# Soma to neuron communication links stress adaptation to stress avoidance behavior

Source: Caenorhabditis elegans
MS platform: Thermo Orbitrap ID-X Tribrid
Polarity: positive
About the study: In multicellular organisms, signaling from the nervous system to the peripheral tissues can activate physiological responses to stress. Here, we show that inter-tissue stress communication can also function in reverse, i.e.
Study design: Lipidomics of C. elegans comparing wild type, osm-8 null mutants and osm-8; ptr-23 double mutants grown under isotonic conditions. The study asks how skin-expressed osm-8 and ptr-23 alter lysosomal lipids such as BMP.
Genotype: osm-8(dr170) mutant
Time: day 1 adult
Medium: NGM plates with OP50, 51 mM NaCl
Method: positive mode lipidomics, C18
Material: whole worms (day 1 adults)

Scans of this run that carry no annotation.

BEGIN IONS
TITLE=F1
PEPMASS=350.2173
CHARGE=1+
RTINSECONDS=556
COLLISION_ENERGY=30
241.032 100
245.091 91
208.062 90
301.793 85
199.819 82
END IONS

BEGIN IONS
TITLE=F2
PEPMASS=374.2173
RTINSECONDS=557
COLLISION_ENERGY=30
88.112 100
74.096 40
87.044 36
59.060 32
END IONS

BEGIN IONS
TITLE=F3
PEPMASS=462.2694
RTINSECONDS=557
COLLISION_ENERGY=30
88.112 100
102.128 52
123.079 41
97.124 33
152.153 25
END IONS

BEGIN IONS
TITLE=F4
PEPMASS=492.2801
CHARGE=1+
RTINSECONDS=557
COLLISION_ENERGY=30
102.128 100
88.112 67
59.060 53
123.081 52
113.059 47
135.081 39
END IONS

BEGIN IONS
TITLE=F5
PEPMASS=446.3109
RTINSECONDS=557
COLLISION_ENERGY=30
88.112 100
102.128 47
96.070 20
97.065 19
END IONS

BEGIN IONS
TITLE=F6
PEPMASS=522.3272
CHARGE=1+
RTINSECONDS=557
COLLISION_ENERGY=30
88.112 100
75.702 98
163.039 96
167.255 93
98.254 92
64.413 88
END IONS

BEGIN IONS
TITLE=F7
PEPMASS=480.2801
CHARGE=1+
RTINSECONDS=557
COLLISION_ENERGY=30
88.112 100
69.932 55
254.011 55
455.402 53
END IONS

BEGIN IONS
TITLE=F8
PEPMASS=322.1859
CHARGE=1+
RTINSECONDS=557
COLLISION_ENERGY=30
62.767 100
111.080 89
232.913 85
52.088 85
65.390 81
78.058 75
57.849 74
END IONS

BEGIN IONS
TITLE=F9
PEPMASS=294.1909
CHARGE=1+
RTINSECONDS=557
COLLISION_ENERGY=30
137.194 100
106.755 100
275.526 98
END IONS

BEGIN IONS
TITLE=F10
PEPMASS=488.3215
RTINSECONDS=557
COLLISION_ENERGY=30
88.112 100
444.829 35
59.060 31
230.583 31
126.558 30
77.826 26
END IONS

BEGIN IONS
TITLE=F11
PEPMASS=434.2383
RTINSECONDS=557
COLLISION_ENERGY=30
88.112 100
74.096 61
332.182 46
59.060 44
293.120 44
369.248 43
235.104 41
223.991 36
68.048 34
END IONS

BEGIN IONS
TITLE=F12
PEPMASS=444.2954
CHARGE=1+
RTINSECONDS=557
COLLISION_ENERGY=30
88.112 100
59.060 66
250.120 54
263.132 52
122.034 47
341.061 46
236.743 45
266.787 44
END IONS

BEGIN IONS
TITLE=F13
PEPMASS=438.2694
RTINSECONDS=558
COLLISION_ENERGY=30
133.085 100
239.149 77
97.065 53
232.831 46
226.012 45
END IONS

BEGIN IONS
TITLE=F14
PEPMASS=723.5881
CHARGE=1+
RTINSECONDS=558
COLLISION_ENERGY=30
723.594 100
340.317 77
483.662 57
616.679 56
226.121 54
END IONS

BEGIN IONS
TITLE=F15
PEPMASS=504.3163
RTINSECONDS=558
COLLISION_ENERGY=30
88.112 100
59.060 62
340.316 39
343.254 38
140.870 34
END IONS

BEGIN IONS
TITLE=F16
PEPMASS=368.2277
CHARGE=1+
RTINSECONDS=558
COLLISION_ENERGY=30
100.112 100
311.296 75
123.635 38
END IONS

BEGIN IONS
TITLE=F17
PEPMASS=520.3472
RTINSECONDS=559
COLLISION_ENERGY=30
483.326 100
433.373 96
88.112 95
165.003 82
END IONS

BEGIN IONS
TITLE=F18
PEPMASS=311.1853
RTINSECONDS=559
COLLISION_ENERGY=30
123.081 100
246.346 92
END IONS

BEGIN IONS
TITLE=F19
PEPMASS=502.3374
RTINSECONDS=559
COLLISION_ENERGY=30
88.112 100
59.060 65
102.128 38
395.984 37
422.772 34
157.187 32
54.967 31
84.969 29
END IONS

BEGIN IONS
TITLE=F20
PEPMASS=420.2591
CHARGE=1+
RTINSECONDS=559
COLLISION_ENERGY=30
88.112 100
59.061 89
97.065 84
END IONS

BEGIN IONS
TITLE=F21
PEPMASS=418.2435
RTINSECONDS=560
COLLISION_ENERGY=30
88.112 100
123.081 46
257.508 41
141.372 41
142.361 40
93.056 38
64.635 38
END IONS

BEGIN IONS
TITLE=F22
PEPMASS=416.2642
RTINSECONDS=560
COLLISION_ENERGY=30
88.112 100
102.128 52
55.039 36
260.856 34
END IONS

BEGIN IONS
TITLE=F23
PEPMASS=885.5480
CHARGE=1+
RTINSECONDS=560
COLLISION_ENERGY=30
625.518 100
341.305 99
95.086 45
367.963 44
184.074 43
380.728 34
195.060 31
223.805 28
END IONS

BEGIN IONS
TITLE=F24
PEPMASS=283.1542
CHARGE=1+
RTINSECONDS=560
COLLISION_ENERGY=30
103.281 100
52.834 94
249.227 93
60.454 91
66.366 88
145.775 87
126.803 87
52.311 85
105.763 84
END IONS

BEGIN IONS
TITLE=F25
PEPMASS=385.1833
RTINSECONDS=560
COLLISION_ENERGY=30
88.112 100
97.064 83
123.042 47
102.128 43
63.895 40
296.912 40
END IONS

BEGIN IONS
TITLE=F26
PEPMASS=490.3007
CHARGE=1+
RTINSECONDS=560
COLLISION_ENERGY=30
88.112 100
67.163 38
103.243 32
102.433 31
126.392 29
278.059 28
94.219 27
END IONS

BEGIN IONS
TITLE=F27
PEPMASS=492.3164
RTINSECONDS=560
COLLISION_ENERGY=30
102.128 100
97.064 41
88.111 33
375.180 31
94.920 30
END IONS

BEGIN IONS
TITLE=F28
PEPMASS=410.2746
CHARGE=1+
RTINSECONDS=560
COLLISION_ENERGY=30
110.384 100
108.362 100
120.532 92
123.080 92
68.986 89
122.893 88
253.375 85
END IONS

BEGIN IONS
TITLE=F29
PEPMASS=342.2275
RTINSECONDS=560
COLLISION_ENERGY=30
88.112 100
229.769 25
71.073 21
293.081 20
END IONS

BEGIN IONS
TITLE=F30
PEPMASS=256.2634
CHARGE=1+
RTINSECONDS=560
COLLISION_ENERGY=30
256.264 100
111.043 23
55.009 20
201.209 20
END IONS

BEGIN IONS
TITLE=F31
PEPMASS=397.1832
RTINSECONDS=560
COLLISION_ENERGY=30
93.516 100
208.840 94
55.195 94
66.077 91
END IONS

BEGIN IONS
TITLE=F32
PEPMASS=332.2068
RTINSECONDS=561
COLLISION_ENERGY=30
88.112 100
169.085 94
86.874 57
51.894 55
238.061 54
162.854 49
174.922 48
END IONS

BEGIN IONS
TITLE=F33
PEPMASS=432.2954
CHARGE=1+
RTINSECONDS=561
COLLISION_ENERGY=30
88.112 100
102.128 22
106.897 19
74.096 17
END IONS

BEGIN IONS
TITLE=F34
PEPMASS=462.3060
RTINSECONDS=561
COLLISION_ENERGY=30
88.112 100
59.060 77
374.660 72
99.044 60
194.186 52
85.909 50
160.980 47
END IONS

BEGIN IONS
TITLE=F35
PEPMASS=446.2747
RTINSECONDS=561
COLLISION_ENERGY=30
88.112 100
59.060 42
363.831 34
441.105 34
86.085 32
88.973 31
290.334 30
137.961 29
102.127 29
END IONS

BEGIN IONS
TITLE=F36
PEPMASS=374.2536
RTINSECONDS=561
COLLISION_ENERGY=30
88.112 100
74.096 60
59.060 48
102.193 46
71.758 43
89.275 42
82.757 42
59.163 38
78.552 36
END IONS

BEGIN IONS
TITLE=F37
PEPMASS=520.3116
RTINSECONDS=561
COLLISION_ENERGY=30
88.112 100
59.060 77
79.352 46
101.161 45
83.213 44
END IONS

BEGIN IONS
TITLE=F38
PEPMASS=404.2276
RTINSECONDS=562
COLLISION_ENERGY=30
88.112 100
99.044 52
123.080 49
60.301 37
52.425 37
117.553 36
END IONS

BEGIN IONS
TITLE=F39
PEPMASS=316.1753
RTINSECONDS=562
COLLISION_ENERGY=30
111.045 100
88.112 87
184.221 66
62.932 66
153.992 60
50.046 59
END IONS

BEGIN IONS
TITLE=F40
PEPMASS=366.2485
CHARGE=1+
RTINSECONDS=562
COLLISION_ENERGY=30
58.098 100
61.231 96
63.806 90
66.632 85
53.910 82
85.342 82
138.035 78
111.281 76
END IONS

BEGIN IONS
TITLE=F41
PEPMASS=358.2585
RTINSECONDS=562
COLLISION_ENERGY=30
88.112 100
59.061 53
74.097 41
90.749 36
50.521 35
73.642 32
END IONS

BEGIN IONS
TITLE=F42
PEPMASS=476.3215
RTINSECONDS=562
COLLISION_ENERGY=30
59.060 100
88.112 96
376.465 89
192.787 85
59.966 76
END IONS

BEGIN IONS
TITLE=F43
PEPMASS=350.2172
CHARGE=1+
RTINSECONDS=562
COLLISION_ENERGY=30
162.183 100
302.105 99
71.938 83
119.107 82
END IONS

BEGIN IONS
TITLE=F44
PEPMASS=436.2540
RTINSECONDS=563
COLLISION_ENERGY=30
149.023 100
167.034 14
113.856 12
391.233 11
61.917 10
END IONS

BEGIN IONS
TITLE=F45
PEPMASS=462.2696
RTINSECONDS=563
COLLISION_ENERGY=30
88.112 100
102.128 74
84.556 52
119.453 51
99.044 48
53.317 46
51.283 44
END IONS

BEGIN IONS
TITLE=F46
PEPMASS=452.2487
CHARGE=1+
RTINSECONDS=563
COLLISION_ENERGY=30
265.375 100
68.596 99
402.683 90
END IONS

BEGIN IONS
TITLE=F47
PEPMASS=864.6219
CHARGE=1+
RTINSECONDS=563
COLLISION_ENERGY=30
184.073 100
153.115 5
235.013 5
END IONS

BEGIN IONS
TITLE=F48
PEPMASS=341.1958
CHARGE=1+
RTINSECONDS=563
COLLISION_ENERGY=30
200.721 100
148.568 100
64.826 98
151.126 94
101.317 94
57.676 87
END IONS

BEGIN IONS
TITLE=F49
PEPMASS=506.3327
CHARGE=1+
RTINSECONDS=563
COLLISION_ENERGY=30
88.112 100
251.316 38
97.065 35
108.965 30
END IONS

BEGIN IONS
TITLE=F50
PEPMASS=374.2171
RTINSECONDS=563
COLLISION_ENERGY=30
88.112 100
176.131 35
135.064 35
69.932 34
END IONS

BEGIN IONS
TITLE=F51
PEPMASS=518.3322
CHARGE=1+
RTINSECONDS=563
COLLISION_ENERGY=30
249.285 100
118.443 85
165.721 83
288.555 81
59.399 75
58.743 73
136.138 72
139.795 71
END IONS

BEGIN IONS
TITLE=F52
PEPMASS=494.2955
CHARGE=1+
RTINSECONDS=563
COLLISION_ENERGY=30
59.060 100
162.929 75
243.046 66
485.849 65
76.977 61
END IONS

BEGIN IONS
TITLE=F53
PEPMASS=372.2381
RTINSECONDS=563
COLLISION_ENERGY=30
88.112 100
352.082 25
219.608 24
303.506 24
106.690 21
END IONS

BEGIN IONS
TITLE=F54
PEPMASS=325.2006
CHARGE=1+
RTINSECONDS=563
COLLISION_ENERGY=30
79.514 100
136.340 81
71.922 80
END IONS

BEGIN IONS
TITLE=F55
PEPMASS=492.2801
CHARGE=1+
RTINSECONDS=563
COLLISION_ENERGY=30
102.128 100
59.060 81
140.877 47
317.726 42
88.112 39
338.368 39
231.790 38
END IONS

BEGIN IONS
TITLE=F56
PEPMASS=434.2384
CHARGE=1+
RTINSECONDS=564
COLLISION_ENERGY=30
88.112 100
97.064 61
59.060 53
74.096 45
97.964 45
132.957 44
84.864 41
146.021 37
END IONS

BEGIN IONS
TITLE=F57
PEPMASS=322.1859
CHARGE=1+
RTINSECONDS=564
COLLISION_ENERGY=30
65.342 100
139.227 88
125.082 83
172.226 77
END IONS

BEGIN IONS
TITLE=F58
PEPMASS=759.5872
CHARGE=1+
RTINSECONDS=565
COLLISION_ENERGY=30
184.073 100
570.547 71
185.076 25
269.313 19
263.066 18
562.571 16
END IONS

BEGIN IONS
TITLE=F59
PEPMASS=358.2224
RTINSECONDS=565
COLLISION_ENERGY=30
88.112 100
94.012 50
100.436 50
132.681 45
53.516 43
END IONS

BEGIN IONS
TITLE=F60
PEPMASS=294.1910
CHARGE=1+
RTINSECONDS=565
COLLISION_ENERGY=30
235.170 100
103.209 94
88.109 78
END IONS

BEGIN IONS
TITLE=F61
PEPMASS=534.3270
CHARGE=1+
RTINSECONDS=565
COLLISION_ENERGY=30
261.762 100
128.535 89
342.767 86
437.988 81
END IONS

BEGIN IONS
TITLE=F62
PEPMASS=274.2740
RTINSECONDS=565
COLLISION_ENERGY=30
274.274 100
239.128 33
113.060 28
125.933 17
133.158 17
183.139 17
END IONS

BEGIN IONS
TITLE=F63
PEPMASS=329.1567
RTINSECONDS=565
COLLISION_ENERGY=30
97.065 100
70.808 90
182.157 88
88.877 81
230.407 81
69.761 73
99.548 73
153.614 72
153.261 72
50.729 64
END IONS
